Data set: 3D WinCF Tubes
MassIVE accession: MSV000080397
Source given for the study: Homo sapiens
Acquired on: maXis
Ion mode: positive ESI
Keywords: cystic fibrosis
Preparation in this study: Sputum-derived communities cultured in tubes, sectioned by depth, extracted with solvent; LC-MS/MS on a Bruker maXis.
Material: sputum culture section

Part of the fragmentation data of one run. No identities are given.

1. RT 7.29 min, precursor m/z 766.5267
strong (>30%): 184.0744
medium (5-30%): 95.0831 104.1052 124.9974 131.0882 153.0574 154.2006 185.0743 187.1542 194.1308 230.1142 257.9257 291.2249 331.3111 341.3079 395.1543 421.2728 424.9077 460.2418 497.8603 499.1341 546.3664 604.2253 627.5289 709.5248 729.4500 749.4902 762.6113

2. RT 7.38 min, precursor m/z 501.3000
strong (>30%): 461.2655
medium (5-30%): 120.9639 127.1423 137.1261 195.0015 291.2307 298.0250 341.3098 341.3470 363.2850 381.2898 384.2377 416.0260 421.2075 443.2531 461.3551 462.2665 465.0262 486.3512
weak (<5%): 101.8700 165.0947 177.1133 199.1118 203.0836 255.0954 443.3794 444.2665 459.1635

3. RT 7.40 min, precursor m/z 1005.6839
strong (>30%): 524.3727 525.3723
medium (5-30%): 104.1072 178.1230 184.0760 482.3254 524.4337 526.2889 526.3851 546.3552 627.5633
weak (<5%): 173.1938 185.0714 474.3443 489.2707 504.2929 506.3586 508.3574 520.5970 528.0391 538.3898 546.4500 596.3450 635.0651 666.4725 815.7831 903.5347 1002.6420

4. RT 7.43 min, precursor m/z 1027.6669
strong (>30%): 546.3499 547.3544
medium (5-30%): 104.1083 105.1115 183.1590 359.0712 425.1616 483.3308 487.2789 488.2774 492.4724 506.3543 507.3612 524.1907 524.3664 526.2909 547.6959 548.3646 681.1886 723.5345 726.9017 728.5748 733.3580 735.4481 740.3079 760.5811 771.5793 806.7127

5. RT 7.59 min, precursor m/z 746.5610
strong (>30%): 184.0735 603.5336
medium (5-30%): 108.0875 126.0039 135.1199 171.0576 185.0784 234.9763 257.9958 283.0146 305.9978 333.9612 338.2834 339.2837 345.2251 409.0129 420.1473 449.3592 483.4795 532.3873 575.5015 604.5464 605.4521 605.5500 606.5443 607.5591 640.4314 729.5840

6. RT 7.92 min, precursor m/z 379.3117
strong (>30%): 379.3112
medium (5-30%): 98.9874 131.0859 133.0986 144.1218 169.0757 174.0423 182.0833 183.0895 184.0667 195.0918 221.1301 242.8014 243.2880 244.0109 267.8228 268.3012 275.1989 279.1842 308.2202 335.2410 335.3320 336.2062 337.1363 343.2224 359.2331 360.2926 376.9584

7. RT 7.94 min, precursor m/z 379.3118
strong (>30%): 182.0834 379.3120
medium (5-30%): 91.0561 135.0047 140.0724 182.1142 183.0892 184.0939 190.0397 195.0921 196.0984 215.1557 251.0888 251.2148 256.7173 283.2909 288.2036 320.3319 322.7522 334.3394 343.2238
weak (<5%): 81.0724 176.9736 197.1309 219.0277 264.7641 283.7294 377.2908

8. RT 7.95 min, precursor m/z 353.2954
strong (>30%): 184.0735 264.2737
medium (5-30%): 79.0518 86.0932 99.0627 124.9997 148.0865 164.9299 166.0719 185.0770 186.0875 191.1814 208.9871 213.1166 248.0990 250.0944 254.1439 256.2621 262.2505 265.2764 266.2898 270.2750 280.2678 280.2977 295.2895 313.2931 338.3581 351.2160

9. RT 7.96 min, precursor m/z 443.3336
strong (>30%): 443.3320
medium (5-30%): 124.0812 129.0998 137.0027 147.1083 155.0039 163.1160 164.9338 168.0347 183.0811 184.0700 189.0352 204.1416 236.1999 256.0027 256.2332 261.1634 270.2811 285.2514 288.7064 313.2065 313.2803 320.2931 323.3058 355.2769 402.2272 417.1538 426.3307

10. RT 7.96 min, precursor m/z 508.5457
strong (>30%): 508.5443
medium (5-30%): 104.1072 117.0944 128.0719 150.0060 151.0157 155.0113 175.0325 184.0857 186.2090 211.0438 233.7318 238.9605 256.2587 257.2525 267.1272 284.2963 316.3134 320.8727 352.3754 369.3375 369.3769 370.3414 371.2146 393.0864 410.3488 465.2962 506.4842

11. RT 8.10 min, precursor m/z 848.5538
strong (>30%): 184.0741
medium (5-30%): 82.8683 134.1049 149.1330 164.0081 183.9802 185.0798 253.1746 315.1932 316.1927 318.1044 341.3154 355.0628 482.3343 575.5579 581.4722 654.6341 661.6126 662.6082 665.3681 676.6453 685.0895 723.4908 736.2884 753.4426 782.5676 807.9910 846.5511

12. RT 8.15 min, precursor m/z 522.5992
strong (>30%): 522.5949
medium (5-30%): 124.9996 133.0872 135.1430 136.0666 150.9668 175.0377 175.1245 181.0854 184.0759 184.1477 185.0741 230.9139 265.2752 295.1868 310.3073 311.1833 339.7988 360.3832 361.3424 368.9163 371.3103 376.1639 447.3687 460.3141 461.2894 502.4034 520.3259

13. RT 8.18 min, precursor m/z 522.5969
strong (>30%): 184.0724 522.5932
medium (5-30%): 104.1011 115.0811 118.0838 124.0900 140.0747 167.0415 177.1268 180.0676 210.9629 225.2282 264.2679 279.1671 291.0992 295.2243 313.2108 335.3321 343.2261 343.3256 403.3401 425.4034 426.3962 451.2156 459.8152 479.4100 500.0447 505.4154

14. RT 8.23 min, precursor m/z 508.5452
strong (>30%): 369.3343 508.5417
medium (5-30%): 80.9721 98.9862 111.0650 112.1149 113.1297 124.9972 137.0072 140.9984 193.0437 220.8788 235.1133 245.1051 256.2635 264.2626 284.2851 351.3272 368.4046 369.3973 379.2194 420.3222 433.3611 451.3429 455.5156 478.3831 494.2691 506.4121

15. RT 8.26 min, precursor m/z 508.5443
strong (>30%): 508.5449
medium (5-30%): 98.0620 109.1045 113.1382 129.1381 133.0642 150.0546 156.0152 156.1443 158.9688 167.0825 176.0648 184.0669 199.0499 202.9617 203.1769 243.1082 256.2574 270.3139 276.0933 284.1176 326.3365 370.1772 374.2655 382.1206 436.4414 451.3336 452.3346

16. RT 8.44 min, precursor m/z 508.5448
strong (>30%): 508.5437
medium (5-30%): 102.0908 103.0451 118.0860 130.0683 137.1307 146.0205 149.1332 176.0676 184.0695 211.2055 217.0521 225.1626 230.2167 256.2637 257.2684 258.2686 284.2974 285.2950 298.3029 340.3523 368.3515 426.3306 436.2547 450.2998 451.3424 457.3803 477.2059

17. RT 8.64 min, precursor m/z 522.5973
strong (>30%): 522.5974
medium (5-30%): 107.0833 155.0137 159.1218 162.0514 184.0749 223.1002 249.1551 270.3119 284.3354 307.3170 337.1947 337.2275 366.3625 381.3270 383.3491 425.3911 473.4267 478.4094 505.9204
weak (<5%): 84.0926 239.1510 370.2270 375.2506 379.2931 381.1925 384.3543 503.6025

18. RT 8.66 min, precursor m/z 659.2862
strong (>30%): 184.0757 659.2859
medium (5-30%): 115.9656 125.0017 139.1116 162.0538 162.1095 185.0847 205.1964 220.0316 232.0933 281.2399 286.1479 296.9959 341.3025 361.1947 387.2316 415.3689 431.0344 508.5435 516.3599 521.4222 527.1938 535.8047 551.3269 578.5283 582.2377 639.3062

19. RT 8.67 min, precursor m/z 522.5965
strong (>30%): 522.5952
medium (5-30%): 123.1175 124.0921 133.8909 140.1404 155.0062 184.0726 214.2583 238.0975 242.9407 255.2793 268.1578 270.3164 279.1436 284.1007 296.2804 324.1817 350.0318 366.2748 419.3161 425.1202 426.4082 443.9733 465.3257
weak (<5%): 257.0609 383.3616 465.2399 519.8574

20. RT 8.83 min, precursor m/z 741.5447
strong (>30%): 184.0736 558.4817 601.5175 603.5347 604.5491 682.4791
medium (5-30%): 98.0700 107.0874 113.0980 120.9690 151.1525 164.0097 168.9688 201.1956 263.2395 337.2751 527.3723 559.4873 560.5117 577.5197 599.5048 600.5001 602.5319 605.5546 682.5836 683.4909 684.4916 741.5479

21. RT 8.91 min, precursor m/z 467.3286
strong (>30%): 199.0552
medium (5-30%): 98.0580 111.9866 124.0744 125.0706 151.0839 171.0395 183.0585 200.0548 201.0460 209.0356 209.1246 268.0439 291.1194 294.3197 296.1573 302.2950 307.2889 325.2795 367.8058 370.2765 380.3893 381.2039 389.7588 421.2845 421.3297 422.3337 465.5444

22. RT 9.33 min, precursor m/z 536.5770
strong (>30%): 536.5759
medium (5-30%): 264.2695 282.2816 284.2961
weak (<5%): 88.0762 98.9775 107.9696 116.1241 125.0951 134.0751 184.0748 192.0149 200.1986 212.2351 242.2813 265.2686 271.1774 283.1200 283.2863 284.3421 327.3499 390.3243 397.3788 410.4372 493.3698 498.2769 519.4453 520.5106

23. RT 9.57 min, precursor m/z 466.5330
strong (>30%): 466.5338
medium (5-30%): 62.9585 133.0894 183.1023 184.0720 188.0824 223.0881 233.1119 238.2417 242.3059 243.2816 263.1972 275.1724 311.2215 314.2130 326.3070 327.3175 368.3442 369.3475 377.2954 378.3071 394.3480 423.3146 427.3157 458.0900 463.4023 463.7147 464.4443

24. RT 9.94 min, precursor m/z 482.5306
strong (>30%): 480.5516 482.5316
medium (5-30%): 85.0396 109.1191 135.0968 159.1194 177.1163 184.1693 210.1927 212.2410 223.0973 254.2872 255.2256 278.1319 282.3118 303.1289 308.1959 310.1533 375.2778 378.2333 398.3019 414.3895 420.3185 437.2310 439.2951 464.5235 466.5190 471.3272

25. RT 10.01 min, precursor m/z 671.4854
strong (>30%): 264.2651 669.4673 671.4833
medium (5-30%): 81.0705 138.1077 151.1108 156.1046 201.0489 201.0912 225.1565 231.1344 250.9593 265.2719 267.1757 282.2977 305.2713 311.2903 317.2118 333.2063 391.2241 469.4317 517.4763 522.5170 555.5530 619.6304 631.6279 632.5174 633.5177

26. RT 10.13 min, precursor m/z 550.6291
strong (>30%): 550.6285
medium (5-30%): 110.0994 135.0045 142.9408 165.9234 184.0753 185.0797 207.0519 262.2602 263.2462 264.3083 265.2672 270.2784 278.2581 280.2679 292.2573 298.3470 321.1686 353.8923 389.3005 398.4372 464.5208 486.4874 486.7155 489.4426 508.5531 530.5274 536.2615

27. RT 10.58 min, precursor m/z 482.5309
strong (>30%): 480.5479 482.5306
medium (5-30%): 73.0989 101.0730 109.1232 113.1466 114.0534 127.0907 132.1052 146.0829 166.8796 212.0672 213.1425 228.2298 228.2723 230.2438 254.2602 254.2881 256.2603 277.2142 296.3251 322.3410 340.3213 340.3779 347.2001 374.3424 441.2887 464.5274

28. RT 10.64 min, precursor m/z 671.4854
strong (>30%): 671.4850
medium (5-30%): 87.9811 119.0863 143.0952 167.1315 211.1391 227.1296 257.2525 269.8012 275.0969 281.3069 282.2779 300.3113 310.1393 311.2973 333.2036 335.2187 341.3189 342.3172 367.2879 389.2234 393.2913 495.5609 496.5703 590.5583 642.7023 668.6905 669.4699

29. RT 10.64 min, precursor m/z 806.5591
strong (>30%): 184.0742
medium (5-30%): 110.0201 127.1176 146.9059 146.9833 166.1051 173.1493 175.1351 185.0760 196.0967 259.2010 351.2173 415.2235 479.5669 623.5002 625.5148 738.5433 739.5489 740.5591 746.4705 749.5098 749.5803 750.5051 793.5835 802.6361 803.0360 803.5543 804.6272

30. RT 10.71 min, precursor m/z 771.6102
strong (>30%): 184.0744 341.3099 627.5302 771.6083
medium (5-30%): 90.9271 95.0909 99.9331 111.1196 119.0904 120.9721 121.1055 129.0682 146.9805 164.0073 165.1176 185.0761 259.2234 309.2892 330.3023 468.3735 574.5720 599.4923 628.5345 629.5435 768.6063 769.4332 769.5597 769.6339

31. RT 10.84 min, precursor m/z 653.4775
strong (>30%): 264.2687 317.2092 653.4750
medium (5-30%): 145.1358 162.9996 184.0796 225.8407 234.1457 262.2605 265.2642 281.0607 282.2760 288.7276 293.2167 318.2190 353.2684 371.3341 451.4235 462.8690 499.2238 514.4885 524.6152 614.4276 632.6378 635.5925 637.4983 649.5147 651.5148

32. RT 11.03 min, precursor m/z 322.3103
strong (>30%): 322.3091
medium (5-30%): 88.9366 97.0559 110.0632 111.0694 126.0353 137.0912 147.0916 152.1073 172.0970 179.0902 184.9851 200.1061 209.1136 234.1637 237.1206 240.7433 252.1168 260.0886 266.0985 268.0965 272.9353 279.1409 320.1631 320.2076

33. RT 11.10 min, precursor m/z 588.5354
strong (>30%): 588.5391
medium (5-30%): 87.9791 111.0839 121.1010 123.0359 125.0995 163.1540 167.9392 187.1567 190.0148 270.2713 270.3105 283.2678 284.2917 291.1669 323.1554 326.1209 340.2567 341.2841 371.1607 385.1808 400.1325 434.8770 492.9619 531.4242 550.4110 586.5443 586.5801

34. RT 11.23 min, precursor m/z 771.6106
strong (>30%): 184.0751 627.5298 771.6075
medium (5-30%): 98.9816 100.1181 107.0896 124.0901 165.1254 177.1104 204.1786 262.2440 267.2692 289.9102 307.2650 341.3085 342.3078 433.3246 461.2574 478.3316 489.3559 501.3661 529.3420 626.5830 628.4544 628.5365 629.5432 724.5086 758.5673

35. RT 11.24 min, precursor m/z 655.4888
strong (>30%): 655.4897
medium (5-30%): 89.0378 184.8877 216.9176 221.2278 231.2160 241.2276 264.2792 265.9136 268.0280 317.0565 319.2228 320.2323 335.2587 349.1923 449.4232 455.6775 459.2659 473.9247 520.5656 521.4685 562.4390 589.5424 589.6121 615.4521 635.4963 638.4464 651.5215

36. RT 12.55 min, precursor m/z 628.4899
strong (>30%): 560.5042 561.5045
medium (5-30%): 562.5057
weak (<5%): 90.9784 95.0871 97.1059 99.0924 133.0874 141.1261 165.1102 176.0594 217.9201 226.9541 251.0479 278.9051 339.1839 402.2515 437.9883 459.4749 465.3910 481.9951 505.6172 527.5190 540.0706 560.6311 561.4376 563.3259 575.5117

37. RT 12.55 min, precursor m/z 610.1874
strong (>30%): 147.0680 239.0990 281.0534 285.0140 299.0658 355.0730
medium (5-30%): 149.0484 221.0839 223.0831 265.0231 268.3033 283.2576 286.0086 300.0684 309.2860 339.1180 340.3454 353.3578 356.0752 357.0704 377.2138 400.9903 420.9947 438.3545 540.9626 565.5598 607.5336 607.5692

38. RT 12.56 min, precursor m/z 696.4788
strong (>30%): 560.5026 561.5093
medium (5-30%): 77.1074 81.0689 89.0603 90.9746 133.0865 134.0155 226.9651 233.0184 288.0991 324.8951 369.2185 369.3407 383.3226 445.7562 467.3399 481.1445 556.8902 559.5908 560.5715 561.6994 562.5112 579.5148 631.0596 657.6248 693.6368 694.6244

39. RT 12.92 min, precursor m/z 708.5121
strong (>30%): 184.0824 495.2639 496.2775 551.3289 552.3364 607.3959 608.4019 663.4506 664.4564
medium (5-30%): 159.0794 240.0313 247.0482 328.0341 343.2229 383.3423 428.9702 439.1206 439.2070 440.2256 495.3127 497.2768 551.3756 560.5001 590.5709 592.4965 610.3737 665.6062 706.6267

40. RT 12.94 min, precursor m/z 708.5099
strong (>30%): 495.2683 551.3261 552.3293 607.3890 608.3953 663.4513 664.4575
medium (5-30%): 164.0158 184.0732 184.1205 226.9572 270.8991 384.1515 415.3405 439.2072 442.7470 461.4958 470.7701 482.3564 496.2681 532.4878 537.8267 553.3315 571.4736 591.4962 593.5032 609.4062 665.4573

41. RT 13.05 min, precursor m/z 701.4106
strong (>30%): 184.0740
medium (5-30%): 124.9974 129.0253 156.9055 162.9993 176.0755 185.0688 190.1082 191.1264 204.1757 212.2324 242.9844 256.9179 294.9343 297.1746 301.2112 309.2718 339.3044 370.3497 422.8941 427.3288 495.2823 563.5662 607.3860 633.5134 682.6685 699.6473 701.4105

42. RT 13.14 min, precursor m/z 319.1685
strong (>30%): 213.1127 319.1662
medium (5-30%): 123.0647 162.0666 174.2181 182.0684 196.0883 197.0805 212.1020 214.1217 215.0914 217.1517 224.1198 227.1355 235.1013 236.1069 237.1107 238.1150 239.0864 261.1087 261.1697 278.1425 279.0907 290.2283 293.2122 302.1398 303.1315 304.1402

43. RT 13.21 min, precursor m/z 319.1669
strong (>30%): 213.1132 319.1669
medium (5-30%): 103.9549 107.0595 133.0871 147.0624 151.0693 162.1016 168.0835 184.0829 197.0879 199.1705 211.0956 212.1044 213.9849 218.1457 223.1150 236.1005 237.1142 238.1095 240.1141 241.1131 249.1111 251.1231 260.1266 262.1119 277.1115 278.1408
